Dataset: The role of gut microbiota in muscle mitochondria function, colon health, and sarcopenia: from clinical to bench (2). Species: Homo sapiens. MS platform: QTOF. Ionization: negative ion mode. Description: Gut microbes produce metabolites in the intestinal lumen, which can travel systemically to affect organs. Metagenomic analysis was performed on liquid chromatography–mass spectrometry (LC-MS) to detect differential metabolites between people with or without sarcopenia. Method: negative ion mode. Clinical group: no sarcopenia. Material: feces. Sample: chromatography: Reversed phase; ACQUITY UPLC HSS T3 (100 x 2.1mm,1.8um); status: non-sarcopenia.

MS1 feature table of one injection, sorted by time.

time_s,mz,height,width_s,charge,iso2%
67,97.960,8.2e2,5,-,-
67,148.043,8.0e2,2,-,-
67,191.055,6.5e2,2,-,-
67,143.046,6.2e2,2,-,-
67,313.140,5.1e2,2,-,-
67,194.996,4.1e2,5,-,-
67,87.010,3.9e2,5,-,-
67,80.966,3.8e2,8,-,-
67,81.954,3.5e2,3,-,-
68,144.067,1.0e3,2,-,-
68,128.036,8.5e2,3,-,-
68,147.030,3.1e2,2,-,-
68,341.029,9.5e2,2,-,-
68,200.056,6.6e2,4,-,-
68,102.056,5.4e2,5,-,-
68,259.816,4.0e2,9,-,-
69,110.025,5.7e2,2,-,-
69,270.975,4.5e2,2,-,-
69,59.015,3.2e2,3,-,-
70,227.903,3.3e2,3,-,-
70,186.856,3.8e2,4,-,-
70,210.900,3.6e2,4,-,-
70,165.912,3.5e2,4,-,-
71,287.995,4.4e2,3,-,-
71,223.848,3.4e2,7,-,-
71,173.082,3.3e2,3,-,-
72,113.025,5.6e2,19,-,-
72,387.059,5.3e2,5,-,-
72,294.974,5.0e2,4,-,-
72,186.077,4.6e2,3,-,-
72,142.051,4.2e2,5,-,-
72,123.902,3.0e2,3,-,-
72,184.062,7.5e2,3,-,-
72,82.954,4.3e2,4,-,-
72,219.977,4.1e2,5,-,-
73,270.975,7.4e2,3,-,-
73,210.940,4.3e2,8,-,-
74,265.078,7.7e2,3,-,-
74,271.923,5.9e2,4,-,-
74,393.893,3.4e2,12,-,-
74,194.968,2.5e2,2,-,-
75,120.038,7.0e2,4,-,-
75,206.022,6.5e2,4,-,-
75,296.007,5.7e2,3,-,-
75,221.987,5.7e2,4,-,-
75,249.903,4.7e2,6,-,-
75,94.030,4.5e2,3,-,-
75,279.891,3.1e2,2,-,-
75,277.860,1.0e3,4,-,-
75,201.077,6.3e2,3,-,-
75,243.881,5.9e2,5,-,-
76,279.857,9.7e2,4,-,-
76,99.009,7.8e2,5,-,-
76,328.045,6.7e2,3,-,-
76,256.960,4.8e2,7,-,-
76,236.969,3.2e2,2,-,-
76,219.012,2.9e2,3,-,-
76,285.108,2.6e2,3,-,-
76,983.991,2.6e2,3,-,-
76,341.135,4.2e2,3,-,-
76,200.056,3.8e2,6,-,-
76,180.831,3.1e2,4,-,-
76,129.056,2.9e2,2,-,-
77,409.979,4.8e2,3,-,-
77,381.106,3.4e2,3,-,-
77,365.042,8.1e2,3,-,-
77,457.091,3.0e2,2,-,-
78,330.069,9.3e2,3,-,-
78,387.023,6.4e2,3,-,-
78,391.937,5.9e2,3,-,-
78,259.816,4.6e2,12,-,-
78,393.934,4.3e2,2,-,-
78,955.968,3.3e2,10,-,-
78,161.045,3.0e2,5,-,-
78,227.904,6.9e2,17,-,-
78,305.047,4.6e2,2,-,-
79,283.069,8.3e2,3,-,-
79,318.061,6.3e2,3,-,-
79,142.051,5.1e2,5,-,-
79,103.040,3.3e2,3,-,-
79,150.042,5.4e2,3,-,-
79,380.052,4.9e2,3,-,-
79,202.072,3.1e2,2,-,-
79,201.834,2.9e2,6,-,-
81,130.944,3.5e2,4,-,-
82,176.985,4.1e2,3,-,-
82,311.088,5.9e2,6,-,-
82,99.926,2.8e2,6,-,-
83,177.845,9.6e2,26,-,-
83,145.862,4.3e2,45,-,-
83,119.947,3.9e2,12,-,-
83,247.840,3.1e2,12,-,-
83,245.869,3.1e2,4,-,-
83,217.860,2.4e2,4,-,-
84,103.040,7.1e2,5,-,-
84,178.952,3.5e2,11,-,-
85,81.954,3.1e2,6,-,-
85,157.863,3.9e2,25,-,-
85,141.843,3.8e2,7,-,-
85,283.263,3.4e2,8,-,-
86,251.078,4.8e2,4,-,-
86,232.975,2.8e2,4,-,-
87,197.903,5.1e2,57,-,-
87,254.067,7.0e2,6,-,-
87,181.839,3.9e2,58,-,-
87,151.887,2.9e2,2,-,-
88,202.072,1.0e3,7,-,-
88,203.886,6.2e2,65,-,-
88,195.769,4.4e2,8,-,-
89,393.892,3.0e2,7,-,-
89,223.848,8.7e2,42,-,-
89,185.875,4.5e2,24,-,-
89,186.883,3.7e2,10,-,-
89,217.861,2.8e2,2,-,-
89,183.877,2.8e2,9,-,-
89,181.937,2.8e2,3,-,-
91,211.072,4.7e2,7,-,-
91,167.882,5.0e2,30,-,-
92,146.938,3.3e2,8,-,-
92,253.861,6.8e2,4,-,-
92,251.862,5.8e2,4,-,-
92,275.907,3.9e2,4,-,-
92,363.941,2.8e2,3,-,-
93,239.931,4.8e2,4,-,-
93,182.046,4.1e2,8,-,-
93,159.861,2.8e2,9,-,-
93,215.886,1.0e3,5,-,-
93,217.883,8.5e2,6,-,-
93,255.859,3.3e2,6,-,-
94,200.863,4.2e2,4,-,-
94,202.861,3.1e2,2,-,-
94,178.951,3.3e2,3,-,-
94,129.056,3.2e2,9,-,-
95,257.077,3.1e2,2,-,-
95,198.907,3.9e2,23,-,-
96,181.037,8.3e2,4,-,-
96,254.949,3.0e2,15,-,-
96,179.841,9.0e2,45,-,-
96,247.840,3.6e2,9,-,-
96,119.947,3.4e2,9,-,-
97,184.885,6.2e2,48,-,-
97,384.934,3.8e2,69,-,-
97,138.056,2.8e2,6,-,-
97,157.863,4.5e2,45,-,-
97,186.883,3.6e2,5,-,-
97,227.931,3.0e2,7,-,-
98,186.856,5.5e2,45,-,-
98,216.909,3.9e2,7,-,-
98,166.910,3.0e2,8,-,-
99,165.912,7.9e2,58,-,-
99,195.933,5.8e2,23,-,-
99,210.900,5.0e2,28,-,-
99,124.891,3.6e2,54,-,-
100,245.895,4.9e2,51,-,-
100,167.909,3.9e2,24,-,-
100,151.887,3.0e2,7,-,-
101,130.944,4.9e2,50,-,-
102,134.048,4.3e2,3,-,-
102,387.140,4.6e2,7,-,-
102,981.016,3.9e2,84,-,-
102,146.939,3.0e2,5,-,-
103,281.913,5.8e2,3,-,-
103,266.950,4.5e2,4,-,-
103,110.985,3.9e2,3,-,-
103,220.931,3.9e2,4,-,-
103,302.066,3.8e2,3,-,-
103,295.870,7.7e2,3,-,-
103,250.984,7.6e2,5,-,-
103,69.035,6.6e2,5,-,-
103,153.018,6.5e2,4,-,-
103,183.878,3.5e2,3,-,-
103,288.930,3.3e2,3,-,-
103,214.880,2.9e2,6,-,-
104,113.025,9.2e2,6,-,-
104,222.830,7.4e2,147,-,-
104,216.012,4.9e2,4,-,-
104,176.837,9.8e2,130,-,-
104,231.978,7.9e2,5,-,-
105,1036.993,2.7e2,7,-,-
105,611.135,4.9e2,3,-,-
105,197.067,4.1e2,3,-,-
106,517.212,9.0e2,12,-,-
106,555.159,4.7e2,12,-,-
107,291.988,5.3e2,58,-,-
107,232.975,4.5e2,90,-,-
107,495.166,3.8e2,10,-,-
107,493.168,1.0e3,11,-,-
107,160.812,3.8e2,5,-,-
108,520.187,7.1e2,11,-,-
108,246.075,4.5e2,3,-,-
108,103.055,4.5e2,3,-,-
108,322.059,3.7e2,2,-,-
108,121.923,3.4e2,16,-,-
109,249.049,6.1e2,3,-,-
109,222.030,5.3e2,4,-,-
109,123.902,4.3e2,5,-,-
109,167.908,4.1e2,15,-,-
109,173.962,2.5e2,3,-,-
109,284.021,8.6e2,4,-,-
110,151.887,2.5e2,4,-,-
